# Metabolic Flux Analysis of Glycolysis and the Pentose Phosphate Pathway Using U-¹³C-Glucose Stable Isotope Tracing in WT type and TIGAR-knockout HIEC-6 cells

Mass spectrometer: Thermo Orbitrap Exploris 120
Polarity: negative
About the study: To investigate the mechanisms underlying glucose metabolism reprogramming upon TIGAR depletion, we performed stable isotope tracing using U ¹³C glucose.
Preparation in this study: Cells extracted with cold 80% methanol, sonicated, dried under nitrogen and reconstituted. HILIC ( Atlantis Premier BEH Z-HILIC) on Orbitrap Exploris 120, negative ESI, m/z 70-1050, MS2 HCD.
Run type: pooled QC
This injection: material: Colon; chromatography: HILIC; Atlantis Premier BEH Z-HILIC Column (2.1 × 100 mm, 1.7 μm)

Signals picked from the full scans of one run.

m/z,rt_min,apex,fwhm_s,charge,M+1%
200.0540,4.14,2.7e7,2,1,8
142.0205,4.14,1.6e7,2,-,-
259.0911,4.14,7.6e6,3,1,15
282.0571,4.14,4.9e6,4,-,-
74.0247,4.14,4.2e6,4,-,-
938.0810,4.14,1.8e6,5,-,-
692.0723,4.14,7.9e6,4,1,31
364.0602,4.14,7.8e6,4,1,19
387.0200,4.14,4.3e6,3,-,-
856.0786,4.14,3.2e6,4,1,33
446.0632,4.15,1.1e7,5,1,14
203.0866,4.15,5.9e6,1,-,-
141.0169,4.17,3.8e8,3,1,4
203.0866,4.17,5.6e6,2,-,-
118.0511,4.17,1.6e7,2,-,-
973.0280,4.17,2.1e6,8,2,65
738.9996,4.20,3.7e6,17,-,-
141.0169,4.21,3.2e8,3,-,-
203.0866,4.21,4.1e6,4,-,-
821.0028,4.22,4.0e6,15,-,-
985.0082,4.22,3.4e6,15,-,-
190.0155,4.23,2.5e6,1,-,-
141.0207,4.23,2.1e6,3,-,-
656.9965,4.24,3.7e6,17,-,-
436.0247,4.24,2.6e6,2,-,-
518.0277,4.24,2.5e6,3,-,-
764.0370,4.24,2.1e6,2,-,-
118.0510,4.24,8.3e6,3,-,-
108.0125,4.24,2.8e6,3,-,-
600.0310,4.24,2.4e6,2,1,17
682.0338,4.24,1.8e6,3,-,-
903.0056,4.25,4.0e6,16,-,-
190.0156,4.25,2.3e6,1,-,-
354.0215,4.25,2.0e6,2,-,-
142.0205,4.25,8.6e6,2,-,-
574.9935,4.25,2.1e6,15,-,-
141.0169,4.28,2.3e8,6,-,-
399.9796,4.29,2.0e6,10,-,-
341.1088,4.31,3.9e6,3,1,18
235.9736,4.32,4.7e6,8,1,9
234.9758,4.33,2.4e6,6,-,-
164.0387,4.33,2.2e6,2,-,-
142.0203,4.35,4.8e6,5,-,-
141.0169,4.37,7.4e7,3,-,-
246.0417,4.37,4.1e6,5,1,9
164.0387,4.38,4.6e6,5,1,6
118.0510,4.38,4.2e6,5,-,-
142.0202,4.39,2.7e6,2,-,-
234.9758,4.40,2.7e6,4,-,-
141.0169,4.42,4.3e7,3,1,4
74.0247,4.46,8.1e6,1,-,-
118.0510,4.46,3.5e6,1,-,-
156.0277,4.46,2.2e6,2,-,-
116.9286,4.47,5.2e6,2,-,-
145.0619,4.47,4.3e6,1,-,-
118.0510,4.47,5.0e6,2,1,5
156.0278,4.47,3.2e6,2,1,4
154.9474,4.47,2.8e6,2,-,-
194.9058,4.47,2.5e6,3,-,-
171.0387,4.47,2.1e6,1,1,4
74.0247,4.48,2.0e7,2,1,2
194.9059,4.48,2.3e6,3,-,-
127.0513,4.48,8.9e6,1,-,-
230.0394,4.49,1.1e7,2,1,5
242.0758,4.49,6.1e6,1,1,9
286.1021,4.49,5.4e6,1,1,12
167.0438,4.49,2.0e6,1,-,-
128.0353,4.49,7.7e6,1,-,-
109.0407,4.49,4.9e6,1,-,-
245.0432,4.49,4.1e6,2,1,9
145.0619,4.50,1.5e8,1,1,7
227.0649,4.51,4.9e6,2,1,9
127.0513,4.51,4.2e7,4,1,6
109.0408,4.51,7.1e6,3,1,6
313.1130,4.51,8.4e7,4,1,11
128.0353,4.52,1.1e7,2,1,5
481.1640,4.52,4.1e6,2,1,15
649.2150,4.52,2.5e6,2,1,21
202.0788,4.52,2.0e6,4,-,-
227.0649,4.53,4.9e6,4,-,-
145.0619,4.54,1.1e8,2,-,-
116.9286,4.57,7.9e6,3,-,-
194.9058,4.58,4.8e6,2,-,-
116.9286,4.58,9.5e6,2,-,-
234.9758,4.60,2.1e6,12,-,-
158.9391,4.60,2.2e6,7,1,3
286.1021,4.60,2.0e6,3,1,10
141.0170,4.61,1.4e7,2,-,-
118.0510,4.61,5.5e6,3,1,5
402.1646,4.62,1.9e6,2,1,15
242.0799,4.62,6.4e7,3,1,7
316.1167,4.62,2.0e7,3,1,12
74.0247,4.62,3.6e6,3,-,-
398.1197,4.62,2.1e6,3,-,-
104.0353,4.63,5.9e6,1,-,-
378.1518,4.63,2.7e6,4,1,18
131.0462,4.64,2.3e6,2,1,5
74.0247,4.64,7.8e6,1,-,-
272.0864,4.65,4.6e6,3,1,9
258.0707,4.65,2.3e6,3,1,9
231.0598,4.66,3.6e7,3,1,7
74.0247,4.66,1.2e7,2,1,2
104.0353,4.67,3.7e7,3,1,4
74.0247,4.67,1.1e7,1,1,2
116.9286,4.67,4.6e6,2,-,-
74.0247,4.69,9.7e6,2,-,-
189.0129,4.69,4.0e6,4,1,5
186.0384,4.69,2.2e6,4,1,6
116.9286,4.70,6.7e6,2,-,-
104.0353,4.71,2.4e7,3,-,-
194.9058,4.72,5.2e6,4,-,-
116.9286,4.72,7.5e6,3,-,-
179.0561,4.73,5.0e6,2,1,7
301.0766,4.74,4.6e6,5,-,-
343.1235,4.74,2.7e6,3,1,14
172.1092,4.75,3.0e6,2,1,12
216.0989,4.76,2.1e8,2,1,9
198.0884,4.76,2.1e7,3,1,9
154.0986,4.76,4.7e6,3,1,9
298.1021,4.76,3.6e6,3,1,10
455.1872,4.76,1.5e7,3,1,18
316.0242,4.76,8.0e6,3,1,5
217.0964,4.76,2.4e6,3,1,11
489.1249,4.76,2.3e6,2,1,16
202.0788,4.77,1.8e6,4,1,13
378.1517,4.77,2.5e7,2,1,16
116.9286,4.77,4.0e6,1,-,-
460.1549,4.77,1.9e6,2,1,17
158.9391,4.78,1.8e6,3,-,-
116.9285,4.79,7.7e6,1,-,-
141.0169,4.80,8.3e6,2,-,-
234.9758,4.81,2.2e6,5,-,-
116.9286,4.82,1.0e7,5,-,-
141.0169,4.82,8.4e6,4,-,-
116.9286,4.85,9.8e6,1,-,-
141.0169,4.88,7.9e6,19,-,-
116.9286,4.91,9.3e6,4,-,-
116.9286,4.94,9.1e6,2,-,-
235.9737,4.96,3.8e6,34,-,-
116.9286,4.99,8.9e6,3,-,-
234.9758,4.99,2.5e6,15,-,-
116.9286,5.03,8.9e6,5,-,-
214.0486,5.06,5.5e7,2,1,5
451.0864,5.06,3.0e6,2,1,10
299.0262,5.06,2.4e6,2,1,5
313.9739,5.06,1.9e6,2,1,8
195.9058,5.10,2.1e6,3,-,-
116.9286,5.15,8.9e6,6,-,-
234.9758,5.15,2.5e6,11,-,-
116.9286,5.18,8.6e6,5,-,-
116.9286,5.20,8.2e6,1,-,-
141.0169,5.20,5.0e6,3,-,-
194.9058,5.24,1.4e7,14,-,-
195.9058,5.24,2.2e6,11,-,-
141.0170,5.24,4.6e6,2,-,-
116.9286,5.27,8.2e6,4,-,-
540.0539,5.30,7.5e6,3,1,16
662.1020,5.31,3.8e6,3,1,22
102.0560,5.31,5.3e6,1,-,-
168.0278,5.31,2.2e6,1,-,-
146.0459,5.32,1.6e8,1,-,-
231.0986,5.32,2.1e6,2,1,8
183.9707,5.33,2.8e7,3,1,4
100.9336,5.33,1.6e7,3,-,-
165.9602,5.33,7.3e6,1,1,4
227.9606,5.33,3.8e6,3,-,-
115.9207,5.33,2.5e6,1,-,-
139.9810,5.33,2.1e6,3,1,4
168.0278,5.33,2.6e6,3,1,8
146.0459,5.34,1.8e8,1,1,0
128.0353,5.34,4.5e7,2,1,5
147.0492,5.34,9.5e6,2,1,18
350.0165,5.34,2.2e6,2,1,13
315.0810,5.34,1.5e7,3,1,10
273.0381,5.34,5.1e6,2,1,9
349.0186,5.34,2.2e6,2,1,8
202.0788,5.34,2.1e6,3,1,14
102.0560,5.34,2.7e7,2,1,5
245.9711,5.34,1.1e7,3,-,-
337.0630,5.34,5.8e6,3,1,11
218.0670,5.34,3.5e6,2,1,9
359.0448,5.34,3.4e6,3,1,14
184.9709,5.34,3.0e6,3,1,9
115.9207,5.34,2.3e6,2,-,-
129.0387,5.35,1.9e6,2,-,-
116.9285,5.37,6.5e6,2,-,-
132.0303,5.37,3.1e6,3,1,4
194.9058,5.41,1.7e7,5,1,0
116.9286,5.41,9.1e6,5,-,-
141.0169,5.43,3.3e6,5,-,-
234.9758,5.44,2.2e6,6,-,-
195.9058,5.45,2.8e6,12,1,10
194.9058,5.46,1.7e7,2,1,0
141.0169,5.47,3.4e6,8,-,-
234.9758,5.48,2.3e6,2,-,-
116.9286,5.48,8.8e6,5,-,-
194.9058,5.50,1.6e7,5,-,-
174.0408,5.51,4.7e6,2,1,7
117.0193,5.52,2.4e6,1,-,-
117.0194,5.53,7.7e6,1,1,5
117.0193,5.54,7.7e6,3,1,5
73.0295,5.54,4.2e6,1,1,4
116.9286,5.55,8.2e6,2,-,-
628.0562,5.57,7.9e6,2,1,18
96.9696,5.57,5.1e6,1,-,-
116.9286,5.57,4.6e6,2,-,-
179.8921,5.57,2.7e6,1,-,-
606.0742,5.57,9.2e7,2,1,19
268.9160,5.57,3.2e7,2,1,2
196.8949,5.57,8.0e6,2,-,-
180.9000,5.57,4.7e6,2,-,-
216.8538,5.57,4.5e6,2,-,-
168.9909,5.57,4.2e6,1,1,3
269.9160,5.57,3.3e6,2,1,19
346.8933,5.57,2.8e6,2,1,16
338.9887,5.57,2.7e6,1,1,6
192.8999,5.57,2.4e6,2,-,-
78.9590,5.57,2.1e6,2,-,-
705.9995,5.57,2.0e6,1,1,34
134.8947,5.58,3.3e6,12,-,-
194.9058,5.58,1.2e7,1,-,-
116.9286,5.59,8.8e6,3,-,-
194.9058,5.60,1.7e7,2,-,-
195.9058,5.60,3.0e6,5,1,9
272.8832,5.60,1.8e6,5,-,-
141.0169,5.61,2.7e6,2,-,-
234.9758,5.62,2.4e6,7,-,-
116.9286,5.64,8.7e6,2,-,-
141.0170,5.64,3.0e6,2,-,-
216.8538,5.66,5.0e6,1,-,-
333.0594,5.66,4.4e6,1,1,10
178.8843,5.67,1.1e7,1,-,-
198.8932,5.67,2.4e6,4,-,-
447.8179,5.67,2.0e6,8,-,-
96.9696,5.67,1.8e8,1,-,-
78.9590,5.67,1.2e8,1,-,-
292.9235,5.68,4.9e6,6,-,-
78.9591,5.68,1.2e8,1,-,-
314.9054,5.68,4.6e6,7,-,-
198.9179,5.68,3.3e6,2,-,-
203.0866,5.68,2.7e6,3,-,-
96.9696,5.69,2.3e8,1,1,0
176.9359,5.69,1.6e8,4,1,0
194.9465,5.69,5.4e7,5,1,0
158.9254,5.69,2.9e7,4,-,-
78.9590,5.69,1.3e8,2,-,-
216.9285,5.69,5.3e6,7,-,-
202.0788,5.69,4.3e6,4,1,17
96.9696,5.70,2.3e8,2,1,0
414.8459,5.70,2.5e7,5,-,-
316.8691,5.70,2.4e6,5,-,-
436.8279,5.70,2.1e6,5,-,-
512.8228,5.70,4.5e6,6,1,6
390.9003,5.70,2.2e6,6,-,-
334.8797,5.71,3.1e6,5,-,-
78.9590,5.72,1.0e8,2,1,0
96.9696,5.72,1.7e8,1,-,-
278.9497,5.72,3.3e6,6,-,-
236.9027,5.73,3.4e6,3,-,-
197.8950,5.74,1.0e7,5,-,-
196.8948,5.74,9.0e7,6,1,0
78.9590,5.75,5.5e7,1,-,-
613.1400,5.76,2.6e6,2,1,21
96.9602,5.76,1.8e6,3,-,-
196.8949,5.76,9.7e7,7,1,0
78.9590,5.76,4.2e7,2,-,-
194.9005,5.76,5.3e6,9,-,-
178.8843,5.77,1.3e7,7,-,-
197.8950,5.77,1.1e7,2,1,13
96.9602,5.77,2.1e6,1,-,-
78.9591,5.78,2.5e7,1,-,-
78.9591,5.79,2.0e7,1,-,-
158.9254,5.79,3.1e6,3,-,-
96.9601,5.79,2.0e6,2,-,-
402.9949,5.80,7.0e6,2,1,11
565.0477,5.80,5.5e7,2,1,17
685.0067,5.80,2.0e6,2,1,23
297.8203,5.81,2.3e6,7,1,10
96.9696,5.82,1.8e7,1,-,-
96.9696,5.83,1.6e7,4,-,-
358.9477,5.83,3.1e6,2,1,8
259.0225,5.83,2.6e6,2,1,9
426.0222,5.83,2.5e6,5,1,12
96.9696,5.84,1.4e7,1,-,-
78.9590,5.85,1.4e7,2,-,-
296.8202,5.85,1.0e7,7,-,-
256.0133,5.88,6.2e6,2,1,7
274.8723,5.89,2.5e6,9,-,-
96.9696,5.89,7.2e6,2,-,-
116.9286,5.89,4.1e6,4,-,-
96.9696,5.92,5.9e6,2,-,-
129.0194,5.92,5.4e6,2,1,5
85.0295,5.92,4.9e6,2,1,4
116.9286,5.92,4.4e6,2,-,-
173.0092,5.92,2.7e6,2,1,7
116.9286,5.94,5.6e6,2,-,-
96.9696,5.95,4.5e6,2,-,-
116.9286,5.96,6.2e6,2,-,-
294.8311,5.96,3.2e6,11,-,-
217.8539,5.96,2.3e6,12,-,-
216.8538,5.98,9.4e6,12,-,-
116.9286,5.99,6.9e6,1,-,-
96.9697,5.99,3.7e6,2,-,-
268.9160,5.99,3.3e6,3,1,3
78.9590,5.99,3.1e6,3,-,-
189.0517,5.99,1.9e6,2,1,6
272.8832,6.01,4.1e6,7,-,-
134.8947,6.01,2.2e6,1,-,-
116.9285,6.02,9.0e6,2,-,-
194.9058,6.03,2.2e7,6,1,0
234.9758,6.03,1.9e6,11,-,-
78.9590,6.04,3.0e6,1,-,-
96.9696,6.05,3.1e6,3,-,-
168.0431,6.05,2.0e6,3,1,5
78.9590,6.06,2.8e6,4,-,-
196.8949,6.06,1.9e6,2,-,-
194.9058,6.07,2.2e7,2,-,-
234.9758,6.08,1.9e6,6,-,-
116.9286,6.09,1.0e7,3,-,-
194.9058,6.10,2.3e7,2,1,0
195.9058,6.10,3.9e6,11,1,9
96.9601,6.12,7.9e6,1,-,-
196.8948,6.12,6.8e6,2,-,-
96.9601,6.14,5.6e7,1,1,0
259.8394,6.14,2.1e7,2,-,-
194.9275,6.14,1.6e7,2,1,0
179.8826,6.14,7.7e6,1,-,-
260.8395,6.14,2.8e6,2,1,13
216.9094,6.14,2.1e6,2,-,-
513.0967,6.14,1.9e6,3,1,19
96.9601,6.15,6.3e7,2,1,0
196.8854,6.15,1.2e7,2,1,0
134.8947,6.15,3.3e6,4,-,-
296.8202,6.16,2.3e6,3,1,23
216.8538,6.17,1.4e7,2,1,0
294.8311,6.17,6.5e6,4,1,30
217.8539,6.17,3.2e6,5,1,6
274.8723,6.17,1.8e6,2,-,-
194.9058,6.19,2.6e7,5,-,-
116.9286,6.19,1.1e7,2,-,-
272.8832,6.19,4.1e6,8,-,-
195.9058,6.21,4.3e6,8,-,-
234.9758,6.24,1.8e6,8,-,-
116.9286,6.25,1.1e7,3,-,-
561.9082,6.30,3.0e6,7,-,-
235.9737,6.30,2.8e6,52,1,8
78.9590,6.30,2.4e6,13,-,-
562.9060,6.31,6.8e6,7,1,16
426.0222,6.31,2.6e6,4,1,13
425.0807,6.31,2.3e6,4,1,13
587.9790,6.31,2.0e6,5,1,24
505.9884,6.31,2.9e7,4,1,11
196.8949,6.32,1.1e7,5,-,-
527.9704,6.32,1.8e6,6,1,16
338.0665,6.32,4.0e6,2,1,10
274.8722,6.33,2.4e6,6,-,-
216.8538,6.37,1.1e7,12,-,-
116.9286,6.39,8.5e6,5,-,-
294.8311,6.39,2.3e6,9,1,27
354.0612,6.40,7.5e6,2,1,11
116.9286,6.41,9.3e6,3,-,-
194.9058,6.47,2.4e7,2,-,-
116.9286,6.49,1.0e7,4,-,-
194.9058,6.50,2.5e7,7,1,0
116.9286,6.52,1.1e7,5,-,-
196.8949,6.59,2.0e6,2,-,-
116.9285,6.61,3.5e6,2,-,-
667.0644,6.62,9.1e6,6,1,67
196.8948,6.62,2.2e6,2,-,-
304.0609,6.62,3.5e6,5,-,-
333.0286,6.62,3.0e6,5,2,26
611.1445,6.63,5.3e7,4,1,24
305.0687,6.63,1.1e7,4,2,22
633.1266,6.63,3.7e6,6,1,24
711.0699,6.63,3.3e6,4,1,31
272.0888,6.63,2.2e6,4,-,-
116.9286,6.66,5.6e6,2,-,-
196.8948,6.66,3.2e6,2,-,-
482.9613,6.67,4.7e6,5,1,11
116.9286,6.68,7.2e6,2,-,-
134.8947,6.70,2.3e6,6,-,-
116.9286,6.71,8.4e6,1,-,-
116.9286,6.72,1.0e7,3,-,-
579.0271,6.76,2.5e6,4,1,16
194.9058,6.78,2.4e7,7,1,0
116.9286,6.78,1.1e7,3,-,-
134.8947,6.78,2.3e6,3,-,-
194.9058,6.79,2.5e7,2,1,0
116.9286,6.79,1.1e7,2,-,-
173.1044,6.81,3.0e6,2,-,-
173.1044,6.84,4.2e6,7,1,7
194.9058,6.88,2.3e7,8,-,-
116.9286,6.88,1.1e7,4,-,-
116.9286,6.96,1.2e7,3,-,-
235.9737,6.97,2.5e6,108,-,-
234.9758,6.98,1.8e6,36,1,7
116.9286,7.03,1.2e7,5,-,-
116.9286,7.08,1.1e7,2,-,-
145.0983,7.10,4.5e6,2,-,-
194.9058,7.12,2.6e7,37,-,-
